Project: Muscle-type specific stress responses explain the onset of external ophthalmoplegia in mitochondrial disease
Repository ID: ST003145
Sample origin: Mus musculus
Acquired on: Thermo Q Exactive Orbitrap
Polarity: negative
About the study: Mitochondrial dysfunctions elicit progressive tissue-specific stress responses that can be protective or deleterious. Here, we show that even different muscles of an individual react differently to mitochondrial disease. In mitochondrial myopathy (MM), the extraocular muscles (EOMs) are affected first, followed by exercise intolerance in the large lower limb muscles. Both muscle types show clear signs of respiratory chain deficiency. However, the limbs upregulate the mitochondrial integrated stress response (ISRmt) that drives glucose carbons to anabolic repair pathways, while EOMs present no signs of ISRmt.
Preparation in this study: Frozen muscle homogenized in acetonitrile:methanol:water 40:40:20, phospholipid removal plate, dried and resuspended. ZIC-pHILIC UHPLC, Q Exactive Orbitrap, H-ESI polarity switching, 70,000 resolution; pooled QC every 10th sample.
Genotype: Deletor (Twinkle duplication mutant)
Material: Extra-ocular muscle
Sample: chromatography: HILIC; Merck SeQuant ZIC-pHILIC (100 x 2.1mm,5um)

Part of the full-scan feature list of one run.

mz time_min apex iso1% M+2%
60.981 0.15 3.4e6 - -
89.025 0.21 4.4e6 - -
60.981 0.29 4.5e6 - -
60.982 0.29 8.3e5 - -
60.988 0.31 1.7e6 - -
61.006 0.33 4.9e6 - -
87.009 0.35 3.0e5 - -
265.148 0.37 1.6e5 - -
171.139 0.43 2.3e5 - -
121.041 0.43 2.2e5 - -
60.981 0.45 3.2e6 - -
135.066 0.47 8.8e5 - -
60.998 0.49 1.3e6 - -
60.980 0.51 3.0e6 - -
93.035 0.57 2.2e5 - -
154.087 0.61 1.7e5 - -
116.072 0.63 2.3e5 - -
60.998 0.65 1.7e6 - -
75.009 0.65 1.7e5 - -
90.028 0.71 2.4e5 - -
89.025 0.77 4.4e6 - -
60.998 0.77 1.4e6 - -
61.006 0.79 2.6e6 - -
213.078 0.87 2.0e5 - -
239.140 0.91 2.0e5 - -
101.025 0.95 1.7e5 - -
269.248 0.97 2.3e5 - -
121.041 1.05 2.2e5 - -
102.056 1.05 2.0e5 - -
86.025 1.05 1.8e5 - -
60.997 1.11 1.9e6 - -
60.988 1.11 1.7e6 - -
169.098 1.11 2.8e5 - -
116.929 1.13 1.9e5 - -
269.249 1.21 1.7e5 - -
61.006 1.23 5.1e6 - -
89.025 1.23 4.4e6 - -
60.988 1.23 1.4e6 - -
213.078 1.23 2.8e5 - -
60.980 1.27 3.9e6 - -
121.041 1.27 3.4e5 - -
116.072 1.29 2.7e5 - -
171.139 1.35 2.4e5 - -
87.045 1.39 2.3e5 - -
75.009 1.39 1.7e5 - -
61.006 1.41 2.9e6 - -
60.988 1.43 1.7e6 - -
60.930 1.45 3.5e5 - -
72.009 1.45 3.3e5 - -
60.021 1.51 2.7e5 - -
102.056 1.53 2.3e5 - -
115.040 1.57 2.7e5 - -
101.025 1.57 1.8e5 - -
91.649 1.61 1.4e5 - -
121.041 1.67 1.9e5 - -
89.025 1.69 4.4e6 - -
60.991 1.71 4.4e6 - -
73.030 1.79 1.8e5 - -
60.997 1.81 1.0e6 - -
154.087 1.83 2.0e5 - -
239.140 1.83 1.5e5 - -
60.989 1.91 1.0e6 - -
60.988 1.95 1.4e6 - -
59.985 1.95 5.6e5 - -
61.012 1.95 3.7e5 - -
339.327 1.97 4.5e6 - -
465.305 1.99 9.3e5 - -
60.980 2.00 2.3e6 - -
60.981 2.00 2.3e6 - -
513.275 2.00 1.4e6 - -
283.390 2.02 4.9e6 20 -
473.283 2.02 2.5e6 - -
283.239 2.02 1.9e6 - -
337.312 2.02 1.1e6 - -
271.255 2.04 1.4e6 - -
311.169 2.06 4.4e6 27 -
409.312 2.06 2.6e6 - -
70.818 2.06 2.4e6 - -
339.200 2.08 2.1e6 - -
553.519 2.08 1.9e6 - -
255.191 2.08 1.4e6 - -
255.272 2.08 1.2e6 - -
198.163 2.08 1.1e6 - -
256.127 2.08 1.1e6 - -
265.148 2.10 5.1e6 - -
325.184 2.10 3.5e6 - -
327.233 2.10 3.4e6 - -
258.242 2.10 1.9e6 - -
525.489 2.10 1.4e6 - -
67.177 2.10 1.3e6 - -
191.155 2.10 1.2e6 - -
77.272 2.10 1.2e6 - -
369.301 2.10 9.3e5 - -
77.271 2.10 6.8e5 - -
285.244 2.12 4.1e6 - -
283.229 2.12 3.3e6 - -
277.218 2.12 2.8e6 - -
63.810 2.12 2.3e6 - -
311.259 2.12 2.0e6 - -
341.270 2.12 1.8e6 - -
298.283 2.12 1.6e6 - -
325.275 2.12 1.6e6 - -
327.290 2.12 1.2e6 - -
333.220 2.12 1.2e6 - -
59.947 2.12 1.1e6 - -
295.228 2.14 3.9e6 - -
277.181 2.14 3.1e6 - -
56.832 2.14 6.0e5 - -
311.223 2.16 4.4e6 20 -
283.243 2.16 4.4e6 - -
255.197 2.16 3.3e6 - -
269.131 2.16 3.2e6 - -
275.202 2.16 2.9e6 - -
309.171 2.16 2.2e6 - -
239.129 2.16 1.7e6 - -
327.197 2.16 1.1e6 - -
221.155 2.18 2.8e6 - -
483.442 2.18 2.1e6 - -
220.147 2.18 2.1e6 - -
283.192 2.18 2.0e6 - -
587.359 2.18 1.8e6 - -
267.233 2.18 1.6e6 - -
297.207 2.18 9.6e5 - -
199.170 2.20 4.1e6 - -
241.181 2.20 3.6e6 - -
255.211 2.20 1.9e6 - -
213.186 2.20 1.9e6 - -
257.212 2.20 1.8e6 - -
227.084 2.20 1.7e6 - -
239.060 2.20 1.6e6 - -
301.239 2.20 9.4e5 - -
315.254 2.22 4.8e6 - -
336.327 2.22 3.0e6 27 -
585.510 2.22 2.2e6 - -
371.280 2.22 1.6e6 - -
177.139 2.22 1.4e6 - -
225.186 2.22 1.3e6 - -
257.176 2.22 8.1e5 - -
194.989 2.22 6.6e5 - -
313.239 2.24 4.4e6 - -
329.270 2.24 2.9e6 - -
243.196 2.24 2.6e6 - -
255.160 2.24 1.5e6 - -
193.090 2.24 1.3e6 - -
285.280 2.24 1.2e6 - -
419.321 2.24 8.6e5 - -
297.047 2.24 7.4e5 - -
435.250 2.26 3.8e6 30 -
327.255 2.26 2.3e6 - -
163.123 2.26 2.1e6 - -
253.145 2.26 2.0e6 - -
185.155 2.26 8.8e5 - -
213.150 2.28 3.6e6 - -
227.165 2.28 2.4e6 - -
217.053 2.28 1.1e6 - -
271.191 2.28 8.7e5 - -
156.116 2.29 4.3e6 18 -
171.139 2.29 1.5e6 - -
287.223 2.29 1.3e6 - -
243.233 2.29 1.0e6 - -
255.275 2.29 8.8e5 - -
243.160 2.29 8.4e5 - -
401.291 2.31 3.1e6 - -
388.299 2.31 2.2e6 - -
255.123 2.31 2.0e6 - -
229.181 2.31 1.1e6 - -
257.139 2.31 9.0e5 - -
205.160 2.31 6.8e5 - -
226.181 2.31 5.6e5 - -
199.134 2.33 3.7e6 - -
418.318 2.33 2.8e6 - -
390.286 2.33 1.3e6 28 -
361.151 2.33 1.1e6 - -
209.095 2.33 9.7e5 - -
91.649 2.33 4.0e5 - -
201.113 2.35 2.7e6 - -
329.234 2.35 1.5e6 - -
215.165 2.35 1.4e6 - -
241.145 2.35 1.3e6 - -
443.301 2.35 6.6e5 - -
299.223 2.37 1.7e6 - -
178.129 2.37 1.1e6 - -
173.118 2.37 1.1e6 - -
524.279 2.37 9.7e5 - -
171.121 2.37 7.0e5 - -
220.147 2.37 5.0e5 - -
351.218 2.37 3.9e5 - -
149.108 2.39 3.5e6 - -
283.394 2.39 1.2e6 - -
149.609 2.39 9.5e5 - -
227.129 2.41 1.1e6 - -
461.312 2.41 6.2e5 - -
143.108 2.43 4.0e6 11 -
165.041 2.43 1.6e6 - -
255.251 2.43 8.8e5 - -
229.145 2.43 7.8e5 - -
244.095 2.43 7.0e5 - -
194.082 2.43 6.9e5 - -
249.171 2.43 6.7e5 - -
269.176 2.43 6.3e5 - -
478.294 2.45 7.5e5 - -
201.150 2.47 1.1e6 - -
315.145 2.47 5.7e5 - -
163.105 2.47 5.7e5 - -
88.041 2.47 4.5e5 - -
452.278 2.47 4.4e5 - -
189.113 2.47 3.1e5 - -
185.118 2.49 4.2e6 12 -
285.207 2.49 2.2e6 - -
142.602 2.49 1.1e6 - -
283.140 2.49 9.0e5 - -
233.155 2.49 3.3e5 - -
129.092 2.53 1.7e6 - -
213.113 2.53 1.7e6 - -
164.113 2.53 7.8e5 - -
197.082 2.53 7.0e5 - -
482.216 2.53 5.1e5 - -
286.079 2.55 1.1e6 - -
60.980 2.57 4.8e6 - -
268.203 2.57 5.2e5 - -
153.019 2.57 3.5e5 - -
175.098 2.59 1.1e6 - -
187.134 2.60 1.4e6 - -
156.097 2.60 6.5e5 - -
418.245 2.60 5.8e5 - -
228.160 2.60 5.3e5 - -
135.594 2.62 1.1e6 - -
135.092 2.64 4.5e6 - -
121.030 2.64 2.4e6 - -
271.191 2.64 1.9e6 - -
300.182 2.64 1.2e6 - -
245.139 2.64 3.8e5 - -
217.181 2.64 2.7e5 - -
291.137 2.64 2.5e5 - -
195.066 2.66 6.4e5 - -
241.108 2.66 4.3e5 - -
170.119 2.66 2.7e5 - -
172.098 2.66 2.7e5 - -
229.072 2.66 2.6e5 - -
115.077 2.68 4.5e6 11 -
315.218 2.68 3.5e5 - -
154.087 2.68 3.1e5 - -
141.056 2.68 2.6e5 - -
183.103 2.70 3.4e6 15 -
125.061 2.70 4.5e5 - -
165.056 2.70 3.3e5 - -
62.013 2.70 2.6e5 - -
145.087 2.72 9.5e5 - -
112.986 2.72 7.5e5 - -
243.124 2.72 4.7e5 - -
165.092 2.72 4.1e5 - -
189.113 2.72 3.4e5 - -
142.602 2.72 3.2e5 - -
86.025 2.72 3.0e5 - -
155.035 2.72 3.0e5 - -
117.020 2.72 2.3e5 - -
145.123 2.74 6.6e5 - -
172.991 2.74 5.9e5 - -
157.105 2.74 5.5e5 - -
169.123 2.74 5.5e5 - -
214.145 2.74 5.1e5 - -
227.092 2.74 3.0e5 - -
189.150 2.74 1.7e5 - -
173.118 2.76 1.8e6 - -
187.098 2.76 1.7e6 - -
254.116 2.76 9.7e5 - -
237.125 2.76 8.8e5 - -
217.108 2.76 5.2e5 - -
149.061 2.76 4.2e5 - -
151.077 2.76 3.9e5 - -
194.979 2.76 2.9e5 - -
202.109 2.76 2.8e5 - -
60.021 2.76 2.2e5 - -
128.084 2.78 4.7e6 - -
199.098 2.78 4.2e6 - -
181.087 2.78 3.1e6 13 -
257.176 2.78 2.5e6 15 -
199.007 2.78 1.2e6 - -
168.030 2.78 9.7e5 - -
128.586 2.78 9.2e5 - -
149.090 2.78 7.0e5 - -
213.077 2.78 5.8e5 - -
232.192 2.78 5.7e5 - -
167.071 2.78 5.6e5 - -
163.061 2.78 4.8e5 - -
226.988 2.78 4.7e5 - -
183.066 2.78 4.1e5 - -
159.066 2.78 3.9e5 - -
237.134 2.78 3.5e5 - -
139.076 2.78 3.3e5 - -
185.082 2.80 5.1e6 9 -
143.071 2.80 4.6e6 - -
121.077 2.80 4.5e6 - -
151.040 2.80 4.3e6 9 -
169.087 2.80 4.1e6 - -
171.066 2.80 3.5e6 - -
243.160 2.80 3.4e6 14 -
190.145 2.80 2.8e6 10 -
131.071 2.80 2.1e6 - -
159.103 2.80 2.0e6 - -
229.145 2.80 1.8e6 - -
114.069 2.80 1.5e6 - -
161.118 2.80 1.2e6 - -
150.097 2.80 1.2e6 - -
136.082 2.80 9.2e5 - -
143.090 2.80 9.2e5 - -
273.171 2.80 8.5e5 - -
301.202 2.80 8.1e5 - -
201.077 2.80 8.1e5 - -
127.077 2.80 8.0e5 - -
115.040 2.80 7.3e5 - -
215.092 2.80 6.7e5 - -
173.082 2.80 6.6e5 - -
142.082 2.80 6.0e5 - -
287.186 2.80 6.0e5 - -
285.171 2.80 5.5e5 - -
317.124 2.80 5.2e5 - -
271.155 2.80 4.9e5 - -
141.092 2.80 4.5e5 - -
259.155 2.80 4.4e5 - -
155.071 2.80 4.3e5 - -
231.124 2.80 4.2e5 - -
333.156 2.80 4.1e5 - -
174.023 2.80 4.1e5 - -
136.017 2.80 4.0e5 - -
189.077 2.80 3.8e5 - -
137.024 2.80 3.3e5 - -
229.108 2.80 2.9e5 - -
161.082 2.80 2.4e5 - -
259.119 2.80 2.2e5 - -
129.056 2.82 2.4e6 - -
264.137 2.82 1.3e6 - -
101.061 2.82 1.1e6 - -
178.051 2.82 7.3e5 - -
186.114 2.82 6.4e5 - -
117.056 2.82 6.2e5 - -
203.093 2.82 6.2e5 - -
103.040 2.82 5.6e5 - -
59.985 2.82 2.8e5 - -
60.998 2.84 8.9e5 - -
60.942 2.84 5.1e5 - -
85.030 2.86 6.2e5 - -
84.009 2.90 4.9e5 - -
96.970 2.90 3.7e5 - -
149.001 2.95 4.9e6 - -
61.005 2.97 2.8e6 - -
57.034 2.97 4.1e5 - -
59.997 2.97 2.7e5 - -
116.929 2.99 1.9e5 - -
182.979 3.01 1.4e6 - -
184.975 3.01 1.7e5 - -
80.965 3.03 3.5e5 - -
116.072 3.05 2.7e5 - -
150.004 3.07 2.9e5 - -
102.056 3.07 2.7e5 - -
101.025 3.07 1.9e5 - -
60.981 3.09 2.8e6 - -
299.259 3.09 2.4e5 - -
242.007 3.09 1.8e5 - -
157.087 3.11 7.3e5 - -
75.009 3.15 3.0e6 - -
218.103 3.17 5.6e5 - -
156.013 3.17 3.5e5 - -
169.098 3.17 2.8e5 - -
224.866 3.19 2.2e5 - -
114.056 3.21 1.8e5 - -
128.084 3.23 3.9e5 - -
62.997 3.27 4.8e6 - -
60.987 3.27 7.8e5 - -
71.014 3.27 1.5e5 - -
60.998 3.28 1.2e6 - -
188.986 3.28 7.5e5 - -
91.040 3.30 3.4e5 - -
91.022 3.36 2.0e6 - -
90.028 3.36 2.6e5 - -
179.012 3.38 1.1e6 - -
74.991 3.38 9.6e5 - -
149.001 3.40 4.8e6 - -
72.009 3.42 1.7e5 - -
59.985 3.44 6.1e5 - -
281.249 3.44 1.8e5 - -
60.998 3.46 1.1e6 - -
75.007 3.50 1.7e6 - -
171.139 3.50 2.1e5 - -
98.025 3.50 1.5e5 - -
89.061 3.52 1.6e6 - -
90.028 3.52 1.8e5 - -
133.051 3.54 1.9e5 - -
270.252 3.54 1.5e5 - -
116.929 3.58 1.3e5 - -
101.025 3.60 1.5e5 - -
150.004 3.62 1.2e5 - -
91.649 3.64 1.2e5 - -
228.205 3.67 1.6e5 - -
59.985 3.73 6.8e5 - -
165.041 3.73 2.6e5 - -
299.259 3.73 2.0e5 - -
61.005 3.77 3.7e6 - -
313.079 3.77 1.4e5 - -
255.226 3.79 2.1e5 - -
